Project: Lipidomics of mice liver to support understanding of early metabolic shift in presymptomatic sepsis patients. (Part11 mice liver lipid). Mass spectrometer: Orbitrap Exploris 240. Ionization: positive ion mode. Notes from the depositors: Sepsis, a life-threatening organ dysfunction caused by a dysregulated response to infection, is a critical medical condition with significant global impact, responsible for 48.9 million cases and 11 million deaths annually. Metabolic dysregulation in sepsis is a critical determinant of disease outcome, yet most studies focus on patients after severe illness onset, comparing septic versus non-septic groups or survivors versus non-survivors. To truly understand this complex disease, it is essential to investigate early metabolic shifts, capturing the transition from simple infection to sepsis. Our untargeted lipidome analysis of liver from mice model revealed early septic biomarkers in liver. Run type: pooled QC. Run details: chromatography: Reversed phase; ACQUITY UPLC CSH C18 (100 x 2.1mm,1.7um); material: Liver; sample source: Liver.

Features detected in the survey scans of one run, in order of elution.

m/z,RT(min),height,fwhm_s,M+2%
212.816,6.14,3.1e6,7,-
851.084,6.14,2.6e6,5,-
213.065,6.14,2.4e6,8,-
248.059,6.14,2.1e6,6,-
212.559,6.14,1.9e6,7,-
283.030,6.14,1.4e6,5,-
213.309,6.14,1.0e6,9,-
268.978,6.15,5.2e6,8,-
853.165,6.15,5.1e6,7,-
225.043,6.15,4.7e6,8,-
429.089,6.15,4.2e6,5,-
911.312,6.15,4.1e6,9,-
223.064,6.15,2.3e6,8,-
463.130,6.15,2.0e6,6,-
227.447,6.15,1.3e6,8,-
227.022,6.16,2.0e6,7,-
300.062,6.16,1.9e6,7,-
361.026,6.16,1.9e6,6,-
389.112,6.16,1.8e6,6,-
301.059,6.16,1.7e6,8,-
266.999,6.16,1.6e6,3,-
341.018,6.16,1.6e6,6,-
373.099,6.16,1.5e6,8,-
875.176,6.17,3.2e6,9,-
360.029,6.17,2.8e6,8,-
864.266,6.19,3.9e6,8,-
897.298,6.19,2.2e6,4,-
833.590,6.19,1.5e6,5,-
762.506,6.21,2.3e6,7,-
809.580,6.22,6.9e5,8,-
564.251,6.23,4.6e6,6,31
519.139,6.24,4.5e6,7,28
668.263,6.24,5.6e5,4,-
654.247,6.25,2.1e6,4,52
610.190,6.25,1.6e6,6,-
582.473,6.25,7.8e5,6,-
819.574,6.25,4.7e5,6,-
609.188,6.26,2.5e6,6,-
611.188,6.26,1.2e6,5,-
769.140,6.26,7.3e5,6,-
762.273,6.26,3.8e5,5,-
758.277,6.27,3.2e6,6,40
779.232,6.27,1.1e6,21,-
748.256,6.27,1.0e6,8,-
716.231,6.27,9.6e5,8,-
735.243,6.27,8.9e5,7,-
751.582,6.27,7.1e5,3,-
845.120,6.27,3.7e5,4,-
563.074,6.28,3.1e6,6,35
717.229,6.28,7.3e5,6,-
769.280,6.28,4.8e5,4,-
707.169,6.29,4.5e6,8,47
579.106,6.29,2.6e6,6,-
581.105,6.29,1.2e6,5,-
475.004,6.29,1.0e6,6,36
612.162,6.29,6.3e5,6,-
655.194,6.29,5.7e5,5,60
778.536,6.29,5.4e5,9,-
614.162,6.29,4.0e5,3,-
728.231,6.30,2.9e6,6,-
580.106,6.30,1.7e6,5,-
750.508,6.30,1.3e6,7,-
727.233,6.30,1.1e6,6,-
759.563,6.30,6.8e5,7,-
718.228,6.30,6.5e5,6,-
934.510,6.30,6.5e5,6,-
637.184,6.30,5.9e5,6,-
771.136,6.30,3.6e5,5,-
872.539,6.31,6.0e5,6,-
819.172,6.32,4.3e6,6,67
729.121,6.32,1.2e6,6,58
802.164,6.32,1.2e6,6,-
866.523,6.32,9.9e5,8,-
890.575,6.32,7.9e5,6,-
830.568,6.32,6.2e5,10,-
736.239,6.32,3.8e5,6,-
698.499,6.34,4.5e6,6,12
820.525,6.34,1.4e6,6,28
801.162,6.34,1.4e6,14,-
726.530,6.34,1.0e6,5,-
862.215,6.34,5.7e5,5,-
873.547,6.34,5.4e5,6,-
933.126,6.34,5.2e5,6,-
801.542,6.34,5.2e5,4,-
681.473,6.34,4.6e5,3,-
754.562,6.35,3.8e6,6,-
940.229,6.35,2.0e6,8,79
986.215,6.35,1.8e6,12,-
968.260,6.35,1.5e6,8,85
841.154,6.35,1.1e6,12,-
803.160,6.35,1.1e6,14,-
954.242,6.35,7.1e5,8,78
751.509,6.35,6.6e5,6,-
740.546,6.35,5.0e5,6,-
926.250,6.35,4.0e5,8,-
864.228,6.36,4.6e6,12,70
857.128,6.36,1.2e6,6,68
842.154,6.36,1.0e6,10,58
911.219,6.36,4.1e5,14,-
789.526,6.36,3.6e5,10,-
987.216,6.38,1.7e6,12,-
714.507,6.39,4.5e6,7,11
1014.246,6.39,7.8e5,6,88
648.254,6.39,4.7e5,6,-
990.213,6.40,4.8e5,10,-
654.247,6.43,2.7e6,7,42
522.151,6.43,7.4e5,6,34
668.262,6.43,4.2e5,5,-
647.145,6.44,6.0e5,5,34
300.145,6.44,4.4e5,26,-
802.248,6.44,3.5e5,4,-
760.201,6.45,5.1e6,6,61
445.120,6.45,1.5e6,10,32
788.232,6.45,8.7e5,6,64
520.140,6.45,7.6e5,11,-
804.262,6.45,6.0e5,7,55
743.173,6.45,4.7e5,5,-
896.256,6.45,4.0e5,7,-
521.137,6.47,6.3e5,9,-
892.257,6.48,1.9e6,8,64
631.212,6.49,6.9e5,10,-
775.252,6.49,3.7e5,7,-
593.158,6.50,1.6e6,7,-
818.280,6.50,5.2e5,29,-
711.166,6.51,2.1e6,9,-
834.592,6.51,9.7e5,8,-
786.504,6.51,8.7e5,6,-
359.028,6.51,6.7e5,5,-
429.089,6.51,3.8e5,10,-
227.448,6.51,3.8e5,5,-
356.070,6.51,3.6e5,6,-
475.004,6.52,2.7e6,7,27
388.394,6.52,1.4e6,82,-
703.278,6.52,1.4e6,7,-
704.293,6.52,1.4e6,7,-
670.240,6.52,1.1e6,8,-
690.183,6.52,9.2e5,6,-
895.259,6.52,7.1e5,8,-
792.122,6.52,5.9e5,6,-
418.995,6.52,5.1e5,7,-
540.124,6.52,4.9e5,3,-
524.097,6.52,4.2e5,6,-
769.140,6.53,2.0e6,7,42
704.148,6.53,1.3e6,6,-
594.158,6.53,8.5e5,6,-
821.099,6.53,5.1e5,6,-
655.195,6.54,1.9e6,7,43
703.150,6.54,1.6e6,6,-
684.203,6.54,1.2e6,7,-
727.234,6.54,8.5e5,5,-
759.277,6.55,5.4e6,8,38
747.260,6.55,4.5e6,10,17
612.164,6.55,2.6e6,6,46
703.294,6.55,2.1e6,6,-
566.073,6.55,1.2e6,6,-
523.097,6.55,1.0e6,6,-
791.121,6.55,8.4e5,7,-
754.161,6.55,3.6e5,5,-
716.229,6.56,2.8e6,9,54
779.539,6.56,9.4e5,8,-
845.120,6.56,5.6e5,5,-
816.590,6.56,5.2e5,7,-
710.207,6.56,4.2e5,6,-
814.538,6.57,7.7e5,6,-
304.300,6.58,4.0e5,8,-
738.507,6.59,4.5e6,10,-
570.547,6.59,1.4e6,5,-
968.259,6.59,1.4e6,11,78
882.601,6.59,7.7e5,6,-
798.528,6.59,6.4e5,5,-
919.151,6.59,5.6e5,4,-
935.127,6.59,4.1e5,3,-
918.151,6.59,3.7e5,8,-
778.535,6.61,2.1e6,8,-
759.590,6.61,2.0e6,5,19
790.537,6.62,3.0e6,6,17
776.522,6.62,2.8e6,7,-
742.562,6.62,6.8e5,5,-
397.754,6.62,4.3e5,3,-
282.905,6.62,4.0e5,7,-
766.531,6.63,1.9e6,15,-
752.522,6.63,1.3e6,7,21
954.242,6.63,6.4e5,8,-
788.522,6.63,6.1e5,8,-
893.302,6.63,5.9e5,7,-
214.918,6.63,3.6e5,7,-
401.738,6.65,3.5e5,5,-
371.264,6.66,1.2e6,3,-
986.216,6.66,1.1e6,7,93
834.573,6.66,9.2e5,4,-
371.241,6.66,6.2e5,8,-
892.300,6.66,6.1e5,7,-
768.554,6.67,1.1e6,6,-
858.600,6.67,8.5e5,8,-
578.477,6.67,5.5e5,4,-
766.574,6.67,4.0e5,6,-
940.228,6.68,2.3e6,10,66
805.556,6.68,4.6e5,10,-
1014.249,6.68,4.4e5,3,-
1000.268,6.69,2.0e6,8,-
